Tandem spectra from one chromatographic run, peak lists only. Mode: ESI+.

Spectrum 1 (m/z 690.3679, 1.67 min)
184.0731: 24; 478.3299: 4; 496.3396: 100; 557.1619: 9; 580.3591: 5; 616.1744: 49; 638.4018: 29; 648.3863: 37; 690.3760: 24

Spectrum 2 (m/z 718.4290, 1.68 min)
184.0738: 30; 478.3300: 8; 496.3387: 100; 616.1787: 22; 638.3999: 12; 648.3877: 20; 690.3733: 14; 690.4233: 7; 718.4284: 76

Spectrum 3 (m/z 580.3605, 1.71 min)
184.0734: 42; 426.3582: 2; 428.3633: 27; 504.3462: 1; 522.3553: 25; 580.3591: 100

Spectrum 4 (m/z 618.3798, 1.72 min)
184.0733: 30; 477.3243: 3; 522.3528: 20; 559.1663: 11; 580.3553: 100; 618.3751: 59

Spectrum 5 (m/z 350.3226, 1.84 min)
57.0735: 6; 71.0878: 5; 85.1026: 4; 89.0615: 5; 151.0954: 35; 333.3001: 100; 343.1940: 71; 350.3262: 22

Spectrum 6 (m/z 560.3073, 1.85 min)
151.0974: 4; 333.2998: 100; 343.1964: 12; 350.2151: 4; 350.3269: 18; 501.2356: 11; 543.3939: 3; 560.3137: 66

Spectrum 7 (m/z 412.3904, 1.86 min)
59.0639: 37; 217.0170: 15; 218.0220: 14; 336.3225: 3; 358.1726: 3; 399.2493: 10; 399.3095: 100; 412.3894: 21

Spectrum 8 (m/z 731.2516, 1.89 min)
339.2931: 4; 427.0124: 11; 445.0240: 14; 485.2646: 50; 510.3537: 10; 537.2261: 7; 544.3374: 100; 731.2526: 25

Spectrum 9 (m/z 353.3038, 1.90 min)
217.0187: 16; 250.9921: 4; 252.2701: 10; 264.2683: 8; 282.2799: 100; 300.2889: 15; 311.0177: 4; 335.2947: 17; 336.3071: 4; 353.3050: 5

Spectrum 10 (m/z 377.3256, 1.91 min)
217.0172: 13; 256.9649: 11; 264.2640: 13; 282.2799: 100; 300.2901: 14; 311.0177: 13; 319.1942: 53; 335.2949: 39; 337.2074: 17; 377.3259: 39

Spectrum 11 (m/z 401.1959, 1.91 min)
282.2799: 20; 319.1935: 52; 320.2010: 33; 335.2946: 18; 337.2048: 21; 338.2118: 21; 343.1915: 13; 363.3118: 76; 377.3275: 16; 401.1982: 100

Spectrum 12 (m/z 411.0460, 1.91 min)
217.0180: 100; 282.2824: 4; 319.1950: 13; 320.1970: 6; 337.2063: 6; 343.1923: 3; 363.3092: 9; 401.1978: 22; 401.3442: 4; 411.0473: 15

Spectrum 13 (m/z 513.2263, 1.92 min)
232.9827: 6; 250.9934: 7; 319.1946: 8; 337.2046: 4; 339.2914: 7; 367.2868: 27; 462.2991: 4; 480.3441: 100; 508.3039: 6; 513.2244: 73

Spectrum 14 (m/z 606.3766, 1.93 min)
184.0736: 50; 412.0458: 6; 473.2665: 60; 478.1891: 12; 480.3130: 8; 480.3453: 79; 513.2242: 32; 532.3389: 100; 538.3554: 32; 606.3758: 78

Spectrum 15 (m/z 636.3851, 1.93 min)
184.0729: 45; 441.9872: 2; 473.2648: 9; 480.3442: 10; 513.2253: 4; 532.3384: 14; 538.3521: 4; 548.3329: 2; 606.3784: 16; 636.3887: 100

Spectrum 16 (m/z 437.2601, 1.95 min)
59.0629: 13; 282.2809: 14; 303.2232: 11; 319.1945: 100; 319.2935: 13; 321.2312: 12; 337.2041: 63; 363.2198: 9; 363.3175: 11; 379.2460: 9

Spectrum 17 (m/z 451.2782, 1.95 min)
59.0623: 27; 195.0380: 15; 274.9735: 15; 282.2781: 18; 319.1932: 100; 321.2318: 23; 337.2034: 57; 408.9902: 15; 437.3104: 14; 451.2800: 27

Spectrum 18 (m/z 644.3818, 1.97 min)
184.0727: 4; 433.2034: 5; 463.2146: 4; 489.2286: 4; 492.2769: 8; 548.2972: 9; 585.3212: 3; 608.3214: 100; 608.3895: 12; 644.3859: 13

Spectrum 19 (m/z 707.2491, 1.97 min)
184.0746: 6; 427.0144: 9; 445.0227: 12; 492.2770: 8; 548.2990: 11; 585.3164: 6; 608.3228: 100; 608.3930: 10; 644.3885: 38; 707.2515: 27

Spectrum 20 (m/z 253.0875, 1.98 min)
59.0639: 42; 116.9687: 37; 195.0365: 100; 237.0831: 5; 253.0909: 5

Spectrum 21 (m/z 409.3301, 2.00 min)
151.0750: 23; 165.0895: 34; 177.0912: 18; 283.2626: 100; 319.2964: 22; 333.3021: 48; 336.3261: 18; 350.3287: 16; 402.3591: 92; 409.3315: 99

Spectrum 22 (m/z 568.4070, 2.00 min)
184.0735: 12; 492.3456: 5; 510.3560: 100; 548.3111: 12; 548.3690: 4; 568.4099: 9

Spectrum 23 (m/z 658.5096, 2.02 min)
184.0734: 33; 510.3559: 4; 580.3648: 16; 617.1775: 4; 622.4105: 16; 646.2827: 7; 646.4073: 100; 658.5094: 12

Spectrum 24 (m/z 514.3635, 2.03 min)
184.0739: 100; 327.2898: 10; 433.2712: 4; 492.3446: 29; 510.3550: 57; 514.3654: 3

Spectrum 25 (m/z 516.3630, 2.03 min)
161.0185: 4; 184.0735: 63; 186.0808: 3; 327.2896: 18; 433.2657: 6; 457.2881: 16; 492.3447: 41; 510.3545: 100; 514.3656: 15; 516.3619: 56

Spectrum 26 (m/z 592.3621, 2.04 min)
104.1072: 4; 161.0184: 4; 184.0728: 33; 327.2915: 20; 457.2898: 38; 476.3030: 4; 492.3460: 33; 510.3545: 100; 514.3598: 6; 516.3622: 68

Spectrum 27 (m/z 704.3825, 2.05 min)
184.0732: 21; 492.3433: 5; 510.3549: 100; 594.3749: 13; 646.4084: 9; 672.4187: 22; 704.3867: 18

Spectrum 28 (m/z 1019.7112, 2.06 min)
184.0732: 8; 492.3419: 6; 510.3549: 86; 646.4100: 8; 672.4266: 4; 704.3852: 11; 704.4514: 17; 1019.7049: 100

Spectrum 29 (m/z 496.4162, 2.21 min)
184.0729: 12; 283.1749: 13; 292.3018: 33; 310.3101: 15; 421.3498: 9; 446.3000: 17; 464.3147: 100; 465.3818: 13; 482.3293: 9; 482.4054: 26

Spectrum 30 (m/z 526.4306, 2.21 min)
184.0733: 56; 185.0763: 18; 283.1749: 16; 292.3002: 16; 327.2031: 12; 446.3004: 16; 464.3152: 100; 482.4046: 19; 496.3387: 69; 526.4310: 29

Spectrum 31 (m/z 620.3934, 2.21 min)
184.0727: 69; 185.0743: 6; 292.2975: 5; 327.2018: 7; 464.3143: 36; 482.4035: 10; 496.3374: 17; 526.3762: 39; 526.4305: 9; 620.3900: 100

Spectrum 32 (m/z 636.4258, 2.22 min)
184.0729: 63; 441.9865: 6; 464.3120: 20; 465.3757: 5; 496.3352: 7; 526.3755: 19; 526.4288: 10; 618.0046: 6; 620.3932: 100; 636.4187: 60

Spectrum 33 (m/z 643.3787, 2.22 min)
184.0737: 54; 441.9852: 16; 448.9919: 8; 464.3139: 14; 496.3412: 10; 526.3773: 25; 620.3882: 100; 636.3588: 12; 636.4208: 94; 643.3880: 9

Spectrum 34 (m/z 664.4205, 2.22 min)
184.0731: 38; 526.3788: 4; 620.3914: 15; 636.4216: 6; 650.4356: 100; 664.4205: 31

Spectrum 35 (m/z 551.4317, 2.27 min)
295.1940: 14; 313.2054: 24; 341.3044: 10; 487.2814: 33; 491.2276: 11; 493.2172: 3; 524.3721: 5; 546.3530: 100; 551.4374: 25

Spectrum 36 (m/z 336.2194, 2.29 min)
295.1948: 53; 313.2053: 100; 331.2160: 12; 336.2166: 4

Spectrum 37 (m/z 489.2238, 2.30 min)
146.8731: 4; 148.8887: 7; 232.9828: 13; 250.9930: 15; 269.0038: 19; 287.0144: 3; 295.1941: 8; 313.2044: 25; 331.2163: 4; 489.2222: 100

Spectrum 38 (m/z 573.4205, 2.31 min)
195.0364: 8; 250.9948: 8; 269.0050: 22; 287.0141: 5; 453.1849: 16; 471.1950: 13; 489.2228: 97; 513.2117: 8; 549.2805: 5; 573.4151: 100

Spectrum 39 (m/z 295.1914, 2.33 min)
116.9685: 11; 195.0359: 89; 237.0831: 100; 295.1943: 61

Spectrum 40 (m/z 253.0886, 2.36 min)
59.0639: 38; 116.9687: 34; 195.0364: 100; 253.0898: 8

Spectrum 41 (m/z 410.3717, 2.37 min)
59.0633: 32; 149.0231: 13; 195.0359: 100; 253.0886: 10; 410.3736: 38

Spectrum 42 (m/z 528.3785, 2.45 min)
184.0758: 15; 427.0065: 6; 445.0168: 4; 454.3234: 14; 454.3895: 100; 477.2262: 16; 506.3782: 9; 522.3561: 13; 522.3774: 5; 528.3855: 25

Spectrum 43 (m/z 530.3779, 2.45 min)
161.0205: 5; 184.0724: 7; 341.3077: 7; 427.2770: 6; 445.0272: 5; 454.3878: 52; 471.3043: 37; 477.2271: 9; 528.3847: 27; 530.3748: 100

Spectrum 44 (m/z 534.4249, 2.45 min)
59.0637: 9; 454.3864: 27; 471.3036: 48; 477.2485: 5; 522.3537: 6; 528.3716: 17; 530.2124: 6; 530.3259: 5; 530.3785: 100; 534.4213: 15

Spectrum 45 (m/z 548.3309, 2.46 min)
341.3066: 12; 487.2798: 81; 489.2831: 5; 546.3533: 100

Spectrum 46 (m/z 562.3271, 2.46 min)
104.1076: 4; 341.3063: 10; 487.2786: 63; 489.2847: 15; 503.2527: 18; 546.3500: 91; 548.3553: 49; 562.3264: 100

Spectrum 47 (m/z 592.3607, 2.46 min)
341.3064: 13; 372.0576: 13; 425.3275: 82; 487.2773: 32; 503.2473: 18; 546.3506: 43; 548.3499: 35; 562.3266: 100; 566.3450: 64; 592.3627: 51

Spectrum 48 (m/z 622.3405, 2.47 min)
184.0735: 100; 425.3233: 26; 439.3444: 8; 487.2804: 14; 503.2449: 9; 546.3484: 17; 562.3248: 43; 566.3416: 23; 592.3622: 30; 622.3387: 20

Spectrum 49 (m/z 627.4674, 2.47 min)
184.0733: 27; 425.3270: 4; 503.2471: 4; 546.3554: 4; 562.3195: 11; 566.3447: 4; 592.3624: 6; 622.3394: 37; 622.4055: 100; 627.4635: 11

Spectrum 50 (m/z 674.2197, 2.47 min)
184.0741: 18; 439.3423: 7; 477.2289: 9; 562.3266: 15; 566.3450: 15; 614.1840: 12; 616.1768: 53; 622.3395: 55; 622.4071: 100; 627.4691: 44

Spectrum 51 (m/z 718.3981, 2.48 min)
184.0732: 24; 506.3585: 6; 524.3693: 100; 562.3262: 6; 616.1730: 27; 622.3385: 12; 622.4061: 23; 627.4667: 9; 674.4269: 6; 690.4345: 46

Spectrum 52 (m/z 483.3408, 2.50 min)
310.3107: 5; 311.3142: 9; 341.3058: 43; 342.3087: 100; 421.2711: 4; 422.2743: 7; 464.3150: 8; 465.3167: 34

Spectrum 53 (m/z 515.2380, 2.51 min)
148.8890: 3; 232.9825: 10; 250.9922: 11; 269.0034: 11; 311.3133: 4; 341.3035: 4; 342.3085: 37; 465.3170: 12; 483.3272: 52; 515.2381: 100

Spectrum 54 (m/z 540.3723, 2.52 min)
59.0634: 7; 269.0031: 13; 327.2017: 18; 341.3058: 8; 480.2026: 10; 482.3220: 23; 483.3277: 8; 515.2378: 100; 523.4194: 37; 540.3768: 50

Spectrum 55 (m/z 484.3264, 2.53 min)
62.0599: 2; 311.3056: 3; 312.3129: 3; 312.3251: 4; 341.3056: 19; 342.3077: 13; 343.3122: 58; 423.2855: 6; 466.3191: 24; 484.3290: 100

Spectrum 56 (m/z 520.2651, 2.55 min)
136.9319: 4; 341.3056: 12; 443.2533: 14; 459.2178: 11; 461.2629: 76; 477.2284: 28; 479.1996: 20; 484.3282: 3; 497.2129: 6; 504.3050: 100

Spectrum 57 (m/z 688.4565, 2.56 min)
184.0723: 25; 415.2300: 3; 461.2636: 7; 477.2259: 13; 479.1997: 6; 483.3647: 5; 504.3040: 9; 520.2722: 18; 653.4612: 4; 688.4505: 100

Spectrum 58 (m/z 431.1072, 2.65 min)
195.0350: 74; 237.0824: 100; 279.0935: 29; 301.2924: 18; 312.0225: 8; 319.3000: 33; 336.3237: 38; 337.3137: 12; 354.3352: 66; 355.3238: 18

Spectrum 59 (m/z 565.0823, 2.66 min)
195.0349: 28; 237.0831: 4; 268.9501: 3; 310.9957: 5; 329.0071: 12; 353.0443: 3; 371.0545: 100; 435.3681: 18; 452.3908: 9; 565.0839: 6

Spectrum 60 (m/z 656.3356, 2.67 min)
195.0358: 16; 329.0092: 12; 371.0539: 83; 435.3708: 4; 527.1821: 5; 582.2481: 9; 583.2495: 26; 638.3079: 6; 639.3080: 100; 656.3375: 18

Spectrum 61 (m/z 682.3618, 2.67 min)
371.0536: 24; 527.1879: 6; 581.2443: 9; 582.2488: 10; 583.2486: 36; 637.3123: 9; 638.3085: 7; 639.3130: 100; 656.3439: 21; 682.3646: 62

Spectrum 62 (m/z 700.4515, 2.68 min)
184.0734: 22; 371.0532: 11; 581.2432: 10; 583.2482: 21; 637.3030: 15; 639.3081: 56; 659.2862: 100; 682.3634: 69; 682.3999: 13; 700.4535: 64

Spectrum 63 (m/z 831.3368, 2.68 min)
184.0740: 16; 195.0350: 69; 583.2407: 8; 619.0078: 11; 639.3125: 24; 659.2883: 100; 682.3657: 42; 700.4523: 51; 813.0391: 6; 831.3333: 57

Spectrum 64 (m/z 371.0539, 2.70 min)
116.9677: 6; 195.0354: 33; 240.2675: 3; 247.2422: 18; 265.2519: 12; 268.9482: 4; 282.2543: 6; 282.2788: 100; 329.0067: 9; 371.0539: 35

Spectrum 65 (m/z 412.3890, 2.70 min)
59.0635: 100; 195.0352: 35; 217.0163: 4; 247.2445: 9; 265.2539: 11; 282.2789: 56; 329.0100: 14; 371.0539: 39; 371.2522: 7; 412.3889: 53

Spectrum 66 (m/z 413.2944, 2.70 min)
59.0637: 68; 195.0320: 29; 218.0217: 22; 247.2404: 18; 265.2518: 17; 282.2794: 100; 311.0089: 31; 371.0516: 66; 371.2428: 23; 413.2931: 52

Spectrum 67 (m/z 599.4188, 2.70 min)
59.0633: 28; 195.0339: 27; 265.2573: 19; 282.2796: 72; 371.0529: 34; 412.3891: 100; 413.2918: 63; 413.3215: 55; 413.3934: 37; 599.4203: 86

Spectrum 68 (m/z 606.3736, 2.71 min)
269.0056: 16; 282.2810: 22; 371.0528: 26; 411.3055: 19; 412.3899: 61; 413.3163: 53; 413.3952: 17; 465.3574: 19; 599.4183: 45; 606.3824: 100

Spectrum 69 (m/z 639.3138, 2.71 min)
184.0722: 27; 412.3871: 7; 481.3536: 29; 583.2560: 11; 599.4293: 10; 606.3770: 14; 622.3359: 5; 622.4055: 100; 634.1755: 7; 634.3891: 17

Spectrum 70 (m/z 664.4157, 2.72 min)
184.0730: 36; 481.3501: 5; 583.2502: 3; 599.4214: 2; 606.3621: 2; 622.4052: 20; 634.4022: 3; 639.3341: 2; 659.2872: 16; 664.4189: 100

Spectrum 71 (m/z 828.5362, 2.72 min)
184.0726: 38; 606.3822: 6; 622.4059: 11; 634.4001: 4; 639.3175: 5; 659.2869: 8; 664.4175: 78; 712.4515: 40; 810.5402: 5; 828.5341: 100

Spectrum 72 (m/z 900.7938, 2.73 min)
184.0729: 19; 601.5219: 9; 622.3991: 4; 659.2903: 7; 664.4194: 41; 712.4581: 13; 810.5007: 6; 810.5422: 5; 828.5299: 100; 900.8050: 19

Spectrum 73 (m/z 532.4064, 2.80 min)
264.0641: 4; 294.3131: 3; 466.3289: 18; 473.2999: 4; 508.3766: 100; 532.4030: 10

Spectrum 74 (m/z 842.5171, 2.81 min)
184.0725: 13; 264.0631: 1; 466.3314: 3; 508.3745: 19; 532.3425: 5; 532.3858: 2; 532.4147: 3; 648.1686: 2; 824.5088: 5; 842.5157: 100

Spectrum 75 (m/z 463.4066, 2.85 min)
59.0624: 9; 184.0726: 6; 195.0345: 5; 319.2844: 100; 405.3568: 30; 422.2761: 6; 422.3157: 6; 422.3833: 17; 445.3942: 6; 463.4092: 29

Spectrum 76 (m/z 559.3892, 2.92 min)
59.0636: 10; 355.0675: 10; 371.1047: 19; 381.3004: 24; 441.3262: 10; 445.2681: 26; 488.3104: 35; 518.3752: 12; 537.4363: 49; 554.4647: 100

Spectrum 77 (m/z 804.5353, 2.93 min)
184.0730: 34; 554.4641: 5; 559.4047: 3; 622.4082: 88; 786.5319: 4; 804.5400: 100

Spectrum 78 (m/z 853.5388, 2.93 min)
184.0733: 14; 622.4091: 32; 786.5303: 6; 804.5366: 100; 853.5415: 52

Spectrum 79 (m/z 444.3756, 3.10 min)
59.0631: 42; 184.0735: 24; 310.2121: 6; 311.2956: 100; 315.1806: 11; 325.3151: 5; 328.2262: 17; 384.2537: 3; 399.2514: 6; 427.3087: 12

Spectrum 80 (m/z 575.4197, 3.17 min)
59.0636: 19; 310.2770: 14; 327.2902: 9; 367.2823: 62; 387.3054: 52; 405.3574: 8; 499.3580: 28; 517.2564: 42; 517.3674: 20; 575.4211: 100

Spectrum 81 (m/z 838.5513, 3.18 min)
184.0727: 16; 678.4722: 12; 796.5478: 12; 814.5585: 100; 838.5579: 37

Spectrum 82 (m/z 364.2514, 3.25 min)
253.2536: 3; 254.2563: 3; 255.2593: 6; 323.2260: 67; 329.2946: 35; 341.2368: 100; 347.3057: 18; 359.2465: 6

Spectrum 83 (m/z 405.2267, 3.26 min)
195.0356: 7; 323.2260: 56; 329.2972: 8; 341.2360: 100; 347.3050: 5; 359.2455: 6; 364.2498: 8; 383.2803: 4; 405.2296: 27

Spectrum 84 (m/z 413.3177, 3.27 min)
149.0746: 11; 250.9920: 9; 269.0040: 10; 293.0017: 9; 311.0141: 18; 323.2262: 26; 336.2886: 27; 341.2367: 55; 405.2281: 23; 413.3190: 100

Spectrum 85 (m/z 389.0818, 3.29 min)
116.9683: 11; 195.0361: 100; 284.2956: 3; 371.0541: 19

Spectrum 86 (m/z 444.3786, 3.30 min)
59.0637: 100; 195.0360: 24; 236.1607: 7; 250.1780: 9; 324.2319: 4; 361.2764: 3; 371.0533: 18; 408.3150: 3; 444.3780: 57

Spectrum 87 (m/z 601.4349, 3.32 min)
59.0628: 11; 195.0353: 12; 329.0081: 8; 371.0537: 47; 413.3202: 29; 525.3693: 12; 543.3766: 11; 552.4028: 20; 565.3644: 80; 601.4340: 100

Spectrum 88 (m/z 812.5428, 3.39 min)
184.0733: 14; 617.1766: 2; 618.0049: 1; 618.1803: 7; 629.4733: 2; 753.4668: 3; 772.5474: 8; 790.5576: 34; 794.5297: 4; 812.5420: 100

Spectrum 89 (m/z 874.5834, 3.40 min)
184.0732: 13; 506.3589: 4; 575.5046: 4; 577.5188: 4; 601.5139: 5; 618.1819: 7; 812.2137: 7; 812.5411: 100; 856.5656: 7; 874.5782: 99

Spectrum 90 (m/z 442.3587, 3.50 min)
145.0857: 37; 184.0722: 4; 245.2262: 4; 263.2382: 8; 337.2736: 63; 379.2534: 4; 382.2655: 10; 407.2358: 3; 407.3162: 100; 425.3177: 11

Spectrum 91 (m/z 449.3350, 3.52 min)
59.0635: 100; 255.0013: 25; 337.2741: 47; 388.9756: 13; 407.3159: 84; 408.2800: 21; 425.3174: 23; 431.0198: 17; 442.3523: 37; 449.3348: 73

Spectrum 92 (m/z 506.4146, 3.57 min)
151.0750: 6; 165.0901: 24; 195.0334: 4; 196.0388: 1; 222.1102: 1; 312.3265: 1; 488.3423: 1; 488.4113: 14; 489.2335: 3; 506.4203: 100

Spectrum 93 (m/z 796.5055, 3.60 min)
184.0731: 16; 772.5502: 23; 790.5588: 100

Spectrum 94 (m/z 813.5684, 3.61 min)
184.0722: 22; 619.1850: 8; 629.4777: 8; 630.4755: 34; 753.4680: 7; 754.4706: 43; 772.5452: 19; 778.5245: 13; 790.5594: 93; 796.5219: 100

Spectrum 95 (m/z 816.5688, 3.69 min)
184.0731: 15; 798.5628: 20; 813.9981: 1; 816.5740: 100

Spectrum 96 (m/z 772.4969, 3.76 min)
184.0731: 80; 313.2708: 4; 493.3800: 8; 532.2628: 3; 613.4866: 12; 631.4912: 17; 713.4109: 4; 736.4836: 5; 754.5240: 100; 770.0848: 7

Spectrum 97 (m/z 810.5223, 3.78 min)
184.0727: 7; 616.1758: 95; 627.4591: 13; 751.4508: 13; 772.5253: 8; 810.5258: 100

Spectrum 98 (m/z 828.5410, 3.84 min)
184.0735: 21; 788.5454: 12; 796.5500: 17; 814.5596: 100; 828.5372: 98

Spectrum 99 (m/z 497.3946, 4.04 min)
59.0636: 40; 283.1744: 10; 315.3117: 14; 333.3151: 36; 351.3267: 49; 361.3065: 13; 379.3162: 15; 439.3414: 88; 456.3710: 37; 497.4001: 100

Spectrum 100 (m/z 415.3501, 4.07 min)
149.0232: 100; 167.0330: 13; 195.0338: 5; 217.1528: 3; 279.1569: 17; 312.2969: 7; 338.3082: 4; 391.2848: 60; 397.3448: 5; 415.3544: 68

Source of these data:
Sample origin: Rattus norvegicus
Preparation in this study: Lipid extraction from supraspinatus muscle.
Time: 60 days after surgery
Setting: left shoulder
Health: rotator cuff tear
Material: supraspinatus muscle
Project: Metabolomics Workbench ST000666 - GNPS - Rat Rotator Cuff Lipidomics
